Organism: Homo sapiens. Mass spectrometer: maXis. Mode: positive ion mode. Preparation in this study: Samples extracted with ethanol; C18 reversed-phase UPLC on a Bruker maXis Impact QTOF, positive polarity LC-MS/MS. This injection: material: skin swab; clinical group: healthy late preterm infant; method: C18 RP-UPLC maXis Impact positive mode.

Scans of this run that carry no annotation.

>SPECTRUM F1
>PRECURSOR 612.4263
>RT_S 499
#mz;Relative intensity
175.1368;9
180.9933;22
199.0035;14
259.0369;11
269.1419;26
283.2664;18
315.1050;36
331.0735;10
331.2170;10
389.1855;9
487.3143;11
505.3544;14
543.2458;10
561.2549;16
609.3574;21
609.4072;29
609.9297;18
612.4255;1000
END

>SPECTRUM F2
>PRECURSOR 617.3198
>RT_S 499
#mz;Relative intensity
179.0724;106
259.0409;150
269.1426;194
275.0380;73
315.1032;299
389.1812;131
393.9791;93
415.9799;81
456.0001;100
476.0041;136
477.9989;140
487.1845;72
540.0160;495
558.0272;167
561.2576;141
613.9286;153
614.4300;88
617.3192;1000
END

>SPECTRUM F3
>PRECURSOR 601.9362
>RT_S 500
#mz;Relative intensity
117.0934;84
177.0314;77
179.0709;226
259.0401;328
315.1045;1000
316.1090;121
365.1454;53
389.2574;59
443.1889;97
445.2069;53
471.1855;193
499.2532;283
500.2572;80
501.2711;98
527.2493;377
528.2545;84
545.2601;410
546.2608;110
END

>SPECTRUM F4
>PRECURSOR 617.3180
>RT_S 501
#mz;Relative intensity
179.0724;97
259.0401;103
269.1434;169
315.1025;267
331.0966;52
389.1767;127
393.9782;69
413.9869;74
415.9819;95
455.9969;75
476.0035;133
477.9997;237
540.0170;433
558.0317;177
561.2562;102
613.9350;150
614.4340;77
617.3184;1000
END

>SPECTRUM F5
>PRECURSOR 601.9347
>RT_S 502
#mz;Relative intensity
117.0934;158
175.1340;148
179.0721;327
259.0407;361
313.2097;119
315.1042;1000
316.1070;129
365.1451;297
389.2591;246
447.3006;198
471.1862;295
499.2545;233
501.2674;136
505.3438;204
527.2501;401
528.2515;188
545.2585;441
563.3849;125
END

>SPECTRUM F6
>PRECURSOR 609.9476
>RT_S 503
#mz;Relative intensity
99.0087;364
117.0932;1000
175.1344;736
180.9912;541
283.2734;359
313.2097;586
337.1143;586
389.2679;559
447.3048;536
505.3443;650
563.3843;441
606.3979;564
606.9231;609
607.4098;522
607.4449;813
608.4289;677
END

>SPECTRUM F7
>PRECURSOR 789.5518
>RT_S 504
#mz;Relative intensity
309.2850;14
337.1143;61
365.1453;17
445.2396;40
475.3324;30
551.3247;52
552.3325;28
786.5522;15
787.5213;20
789.5492;1000
END

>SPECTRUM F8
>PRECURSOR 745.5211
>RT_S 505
#mz;Relative intensity
310.2852;12
365.1431;12
742.5217;10
743.4910;15
745.5211;1000
END

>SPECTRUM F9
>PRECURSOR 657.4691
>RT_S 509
#mz;Relative intensity
311.2932;13
339.1178;13
611.4194;28
657.4674;1000
END

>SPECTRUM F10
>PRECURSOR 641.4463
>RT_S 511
#mz;Relative intensity
117.0928;19
325.2029;82
326.2106;21
337.1106;59
338.1101;27
638.4136;13
639.3283;12
639.3924;19
639.8893;18
641.4464;1000
END

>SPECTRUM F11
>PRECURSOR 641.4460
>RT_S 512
#mz;Relative intensity
117.0947;14
175.1362;10
325.2030;50
326.2050;11
337.1113;36
389.2606;9
390.2563;7
505.3502;8
563.3881;10
638.4374;10
638.9406;9
639.3943;17
639.8942;12
641.4462;1000
END

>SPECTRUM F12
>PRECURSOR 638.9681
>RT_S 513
#mz;Relative intensity
115.0788;201
117.0932;372
157.1066;125
175.1340;246
291.2230;138
297.2789;155
309.2862;321
310.2943;179
325.2050;1000
326.2114;195
337.1107;670
389.2611;299
447.2996;201
505.3412;134
563.3929;172
621.4357;146
637.3548;144
637.4125;188
END

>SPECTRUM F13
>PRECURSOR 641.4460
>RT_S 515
#mz;Relative intensity
117.0914;9
175.1371;7
215.1497;6
233.1779;6
325.2021;26
326.2098;7
337.1106;23
338.1182;5
389.2595;12
447.2989;13
505.3416;9
563.3863;7
621.4290;9
638.4366;7
638.9366;8
639.3932;11
641.4452;1000
END

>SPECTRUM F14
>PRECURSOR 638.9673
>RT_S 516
#mz;Relative intensity
117.0944;345
157.1042;172
157.1257;188
175.1370;211
186.1262;181
297.2870;143
309.2873;222
325.2047;924
326.2103;276
331.2203;227
337.1095;1000
338.1145;258
389.2581;220
447.3027;468
505.3466;354
563.3910;188
621.4183;211
637.4518;177
END

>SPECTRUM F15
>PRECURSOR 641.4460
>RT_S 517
#mz;Relative intensity
175.1380;8
186.1284;7
305.1616;6
313.2112;8
325.2068;37
326.2109;10
337.1109;38
338.1154;9
389.2553;7
447.3000;13
505.3483;9
563.3903;8
639.4043;16
639.4778;6
641.4443;1000
END

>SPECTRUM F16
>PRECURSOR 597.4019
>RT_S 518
#mz;Relative intensity
115.0763;34
574.3987;112
574.8830;38
595.3781;47
595.4273;50
597.4015;1000
END

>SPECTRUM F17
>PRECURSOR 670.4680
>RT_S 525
#mz;Relative intensity
117.0933;7
175.1355;10
233.1814;8
313.2060;6
325.2048;8
365.1506;13
366.1462;9
389.2581;9
390.2620;5
447.3029;15
505.3372;6
563.3828;11
667.4157;16
667.5306;11
668.4240;9
668.5389;8
670.4672;1000
END

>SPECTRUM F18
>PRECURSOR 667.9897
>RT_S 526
#mz;Relative intensity
117.0914;1000
157.1203;229
175.1334;777
177.1204;362
186.1312;270
233.1779;481
313.2072;336
325.2030;458
365.1425;635
389.2569;904
447.3018;264
505.3520;244
561.3800;281
563.3921;417
621.4291;354
622.4440;226
664.4884;397
665.4546;345
END

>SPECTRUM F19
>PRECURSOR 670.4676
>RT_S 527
#mz;Relative intensity
117.0916;18
175.1365;9
186.1280;11
365.1437;16
389.2590;9
447.2994;10
505.3411;12
563.3907;11
564.3961;5
621.4294;11
667.4241;12
668.4091;5
668.4661;7
670.4666;1000
END

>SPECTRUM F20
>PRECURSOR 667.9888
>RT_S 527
#mz;Relative intensity
115.0811;225
117.0921;1000
157.1016;261
175.1377;754
186.1299;436
215.1506;291
233.1782;276
313.2043;501
325.2076;587
331.2131;223
365.1430;539
389.2609;542
429.2985;281
447.2993;684
505.3447;658
563.3901;306
621.4235;332
665.5004;352
END

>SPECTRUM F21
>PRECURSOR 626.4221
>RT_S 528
#mz;Relative intensity
115.0773;34
394.9824;21
456.9978;20
477.9997;38
479.0019;33
540.0209;30
541.0173;74
559.0345;38
560.0356;24
622.0396;32
623.0441;1000
623.3892;38
624.0435;237
626.4227;578
END

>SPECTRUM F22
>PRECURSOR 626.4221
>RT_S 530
#mz;Relative intensity
394.9835;26
477.0052;29
477.9986;24
479.0050;36
540.0081;24
541.0181;77
542.0231;28
559.0305;24
603.4221;28
622.0540;38
623.0437;1000
623.3856;35
624.0456;253
626.4230;346
END

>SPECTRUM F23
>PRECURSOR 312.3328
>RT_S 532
#mz;Relative intensity
88.0766;32
105.0351;159
149.0608;561
150.0666;30
312.3319;1000
END

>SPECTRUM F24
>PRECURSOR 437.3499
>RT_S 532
#mz;Relative intensity
121.1016;14
123.1200;15
135.1205;21
175.1519;14
177.1664;21
187.1515;16
189.1624;14
191.1815;24
233.1973;25
287.2503;22
419.3417;30
423.3706;17
437.3495;1000
END

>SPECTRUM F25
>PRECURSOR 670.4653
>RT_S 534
#mz;Relative intensity
115.0777;14
117.0936;10
169.0177;10
197.0126;29
215.0211;16
289.0992;14
325.1987;17
365.1442;38
389.2552;16
407.2188;20
447.3026;15
505.3412;17
617.3249;11
621.4343;17
667.4180;35
668.4333;18
668.9626;15
670.4651;1000
END

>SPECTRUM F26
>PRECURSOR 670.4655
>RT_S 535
#mz;Relative intensity
151.0075;18
197.0082;17
215.0212;17
271.0819;14
325.2048;28
365.1420;46
407.2018;25
561.3692;17
667.4150;56
667.5178;15
668.4495;44
668.9568;37
670.4639;1000
END

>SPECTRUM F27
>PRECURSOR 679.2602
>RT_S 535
#mz;Relative intensity
108.0871;30
117.0918;63
157.1261;28
175.1318;34
337.1114;482
338.1158;67
365.1425;1000
366.1473;196
367.1500;35
677.4449;36
END

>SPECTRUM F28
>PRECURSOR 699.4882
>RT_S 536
#mz;Relative intensity
117.0916;16
175.1365;19
186.1277;12
233.1790;16
337.1110;13
371.2493;6
384.3372;6
447.2997;11
459.3297;7
487.3440;8
563.3780;10
621.4229;7
679.4760;9
699.4859;1000
END

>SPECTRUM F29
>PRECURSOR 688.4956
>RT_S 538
#mz;Relative intensity
99.0816;189
115.0769;256
117.0927;1000
157.1054;220
157.1250;174
175.1349;590
186.1265;280
233.1772;358
313.2036;250
331.2122;327
389.2565;870
447.3007;830
448.3037;195
505.3422;640
563.3860;608
564.3856;176
621.4290;436
679.4703;475
END

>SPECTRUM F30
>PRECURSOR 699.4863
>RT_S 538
#mz;Relative intensity
117.0918;14
175.1346;17
186.1274;8
233.1786;8
313.2001;5
331.2152;6
337.1122;9
389.2590;13
447.2961;13
505.3427;6
563.3850;8
621.4249;6
622.4350;8
679.4702;6
699.4853;1000
END
